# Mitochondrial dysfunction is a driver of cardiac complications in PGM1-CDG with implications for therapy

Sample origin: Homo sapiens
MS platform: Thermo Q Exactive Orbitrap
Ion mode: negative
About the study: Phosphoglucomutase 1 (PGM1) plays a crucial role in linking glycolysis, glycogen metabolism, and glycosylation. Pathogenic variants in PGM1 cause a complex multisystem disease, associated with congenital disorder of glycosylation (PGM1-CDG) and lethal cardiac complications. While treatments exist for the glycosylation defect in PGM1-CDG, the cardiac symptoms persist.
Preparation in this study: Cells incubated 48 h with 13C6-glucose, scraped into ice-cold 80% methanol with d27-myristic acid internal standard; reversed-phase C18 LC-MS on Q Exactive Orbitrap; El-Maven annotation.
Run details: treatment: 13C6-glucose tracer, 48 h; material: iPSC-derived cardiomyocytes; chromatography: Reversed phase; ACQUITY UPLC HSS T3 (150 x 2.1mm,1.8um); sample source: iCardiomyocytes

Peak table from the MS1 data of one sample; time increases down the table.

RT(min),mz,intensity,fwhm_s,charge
32.04,473.360,7.0e5,14,1
32.04,536.443,4.6e5,8,-
32.06,337.321,5.1e6,11,1
32.06,397.343,9.2e5,10,1
32.06,257.239,8.0e5,5,-
32.07,369.240,5.3e5,119,-
32.10,701.593,7.4e5,13,1
32.11,587.508,4.4e6,13,1
32.11,511.474,1.9e6,6,1
32.11,601.523,1.3e6,13,1
32.11,337.235,1.1e6,13,1
32.11,305.248,4.8e5,18,-
32.12,123.012,9.3e5,93,-
32.12,443.385,8.7e5,42,-
32.13,315.253,6.8e5,10,-
32.16,526.459,9.2e5,10,1
32.19,523.376,1.6e6,20,1
32.19,425.338,8.3e5,20,1
32.19,539.370,6.4e5,21,1
32.19,888.555,5.4e5,37,-
32.20,130.944,1.0e7,3,1
32.20,532.386,1.2e6,16,1
32.20,499.331,8.9e5,20,-
32.20,885.545,6.2e5,40,1
32.21,255.240,4.6e5,6,-
32.22,326.269,8.7e5,11,-
32.24,130.944,1.1e7,5,-
32.31,115.921,1.6e7,4,-
32.31,311.295,4.7e5,19,-
32.33,432.384,1.1e6,15,1
32.33,75.009,8.3e5,2,-
32.34,130.944,9.9e6,11,-
32.35,417.333,7.9e5,13,-
32.37,75.009,9.0e5,8,-
32.39,346.285,1.0e6,17,-
32.41,115.921,1.5e7,2,-
32.41,339.301,8.6e5,47,-
32.44,536.443,6.8e5,9,1
32.44,469.437,5.7e5,10,1
32.45,433.356,7.5e5,16,1
32.45,531.474,6.3e5,18,-
32.46,87.045,1.6e7,3,-
32.47,469.401,1.9e6,13,1
32.47,299.270,8.7e5,17,1
32.48,457.401,1.0e7,17,1
32.48,325.321,6.8e5,17,1
32.48,473.396,5.5e5,19,-
32.49,613.523,6.0e5,13,-
32.49,401.338,2.0e6,15,-
32.51,378.337,1.3e6,16,1
32.52,367.243,1.8e6,83,1
32.52,346.285,1.1e6,6,-
32.53,438.359,4.2e6,16,1
32.53,365.246,1.3e6,8,1
32.53,375.274,6.0e5,9,-
32.54,115.921,1.6e7,2,-
32.54,353.316,4.5e6,4,-
32.54,341.316,1.4e6,14,-
32.54,455.421,1.3e6,13,1
32.54,534.464,1.0e6,12,1
32.54,402.341,5.1e5,12,-
32.55,346.285,1.2e6,9,-
32.55,75.009,1.0e6,6,-
32.57,353.316,5.1e6,7,1
32.57,454.353,7.5e5,15,1
32.59,269.248,1.7e6,25,1
32.59,415.306,1.5e6,10,1
32.59,394.332,7.7e5,13,1
32.59,329.199,6.0e5,9,1
32.65,463.328,1.1e6,178,-
32.66,492.406,9.2e5,12,1
32.68,553.386,2.6e6,17,1
32.68,487.375,7.8e5,20,1
32.68,539.370,5.4e5,17,1
32.69,537.391,4.4e6,18,1
32.69,513.347,1.8e6,18,1
32.69,332.270,1.5e6,170,1
32.69,609.321,5.4e5,16,1
32.70,130.944,1.0e7,17,1
32.70,395.364,5.4e6,10,1
32.70,455.385,4.1e6,14,1
32.70,346.285,1.3e6,7,-
32.70,431.341,1.1e6,9,1
32.76,393.294,5.0e5,23,-
32.80,172.966,5.1e5,215,-
32.80,527.463,4.6e5,23,-
32.81,75.009,1.0e6,34,-
32.81,465.406,4.6e5,12,1
32.81,393.293,4.6e5,7,-
32.82,424.390,7.6e5,17,1
32.84,279.244,8.9e5,29,1
32.85,335.269,9.1e5,21,1
32.87,466.438,5.1e5,12,1
32.88,115.921,1.6e7,11,-
32.88,130.944,9.4e6,22,-
32.88,346.285,1.3e6,9,-
32.88,457.364,5.8e5,22,1
32.90,406.307,2.4e6,196,1
32.91,469.365,6.1e5,33,1
32.92,87.045,1.6e7,3,-
33.01,346.285,1.2e6,7,-
33.03,526.459,1.5e6,24,-
33.05,469.438,1.4e6,10,1
33.07,115.921,1.5e7,7,-
33.07,210.150,5.3e6,82,-
33.10,471.380,7.9e5,12,1
33.10,411.359,4.8e5,13,-
33.15,130.944,8.7e6,5,-
33.17,75.009,9.2e5,8,-
33.21,346.285,1.3e6,10,-
33.24,115.921,1.5e7,5,-
33.25,445.354,1.9e6,139,1
33.25,468.453,1.1e6,28,-
33.26,130.944,9.1e6,6,-
33.27,115.921,1.5e7,5,-
33.30,528.475,3.3e6,26,1
33.31,429.369,1.5e6,21,1
33.32,369.348,4.8e5,26,1
33.33,115.921,1.6e7,6,-
33.34,75.009,1.2e6,4,-
33.37,492.406,9.1e5,12,1
33.37,345.282,6.8e6,161,1
33.37,123.012,1.0e6,99,-
33.37,75.009,7.9e5,2,-
33.41,75.009,6.3e5,2,-
33.42,115.921,1.4e7,2,-
33.42,505.375,5.2e6,187,-
33.43,452.385,3.8e6,11,1
33.43,392.364,2.4e6,11,1
33.43,509.433,5.7e5,22,1
33.45,115.921,1.6e7,12,-
33.45,556.470,4.6e5,17,1
33.50,75.009,7.4e5,7,-
33.51,697.438,6.4e5,146,-
33.52,213.078,6.1e6,233,-
33.52,705.552,8.1e5,95,-
33.54,405.304,1.2e7,199,-
33.54,346.285,1.4e6,14,-
33.55,87.045,1.6e7,2,-
33.61,506.379,1.4e6,175,-
33.62,396.217,8.0e5,11,-
33.63,130.944,1.0e7,3,-
33.63,381.259,6.1e5,132,1
33.64,346.285,1.1e6,3,-
33.65,564.475,5.8e5,38,1
33.66,615.539,1.1e6,12,1
33.67,284.267,6.8e6,5,1
33.68,75.009,1.1e6,9,-
33.69,346.285,1.0e6,6,-
33.69,365.267,6.1e5,20,-
33.71,156.013,2.8e6,628,-
33.71,214.071,2.5e6,361,-
33.75,130.944,9.1e6,9,-
33.75,158.119,5.9e6,9,-
33.79,346.285,1.0e6,4,-
33.81,408.348,7.6e5,12,1
33.86,346.285,8.5e5,3,-
33.86,453.369,5.3e5,16,-
33.87,141.017,8.7e6,176,-
33.88,115.921,1.5e7,6,-
33.91,130.944,8.4e6,6,-
33.91,158.119,5.9e6,6,-
33.95,542.454,5.1e5,19,1
33.96,75.009,1.0e6,16,-
33.97,87.045,1.5e7,2,-
33.97,346.285,7.8e5,3,-
33.98,115.921,1.6e7,9,-
33.98,158.119,6.0e6,10,-
33.98,130.944,9.0e6,5,-
34.04,141.017,1.1e7,3,-
34.06,130.944,1.0e7,6,-
34.12,115.921,1.6e7,3,-
34.12,594.485,1.3e6,17,1
34.12,650.420,6.0e5,19,1
34.12,554.446,5.8e5,17,1
34.14,579.494,1.8e6,19,1
34.16,158.119,5.8e6,4,-
34.17,578.491,5.2e6,19,-
34.18,242.212,9.7e5,2,-
34.18,228.197,5.0e5,4,-
34.21,158.119,6.5e6,6,-
34.21,169.017,9.3e5,72,-
34.24,145.014,8.0e5,43,-
34.26,87.045,1.5e7,4,-
34.26,130.944,1.1e7,10,-
34.27,75.009,1.2e6,32,-
34.30,87.045,1.5e7,2,-
34.30,158.119,5.6e6,15,-
34.31,96.960,1.2e6,33,-
34.32,236.971,9.3e5,47,-
34.34,242.212,7.0e5,9,-
34.36,130.944,1.0e7,6,-
34.39,130.944,1.1e7,6,-
34.40,234.975,2.4e6,52,1
34.40,96.970,8.3e5,32,-
34.41,155.002,1.0e6,26,-
34.41,308.147,8.5e5,36,1
34.46,113.022,5.3e6,33,-
34.48,127.001,7.0e6,9,-
34.49,240.121,5.7e5,15,-
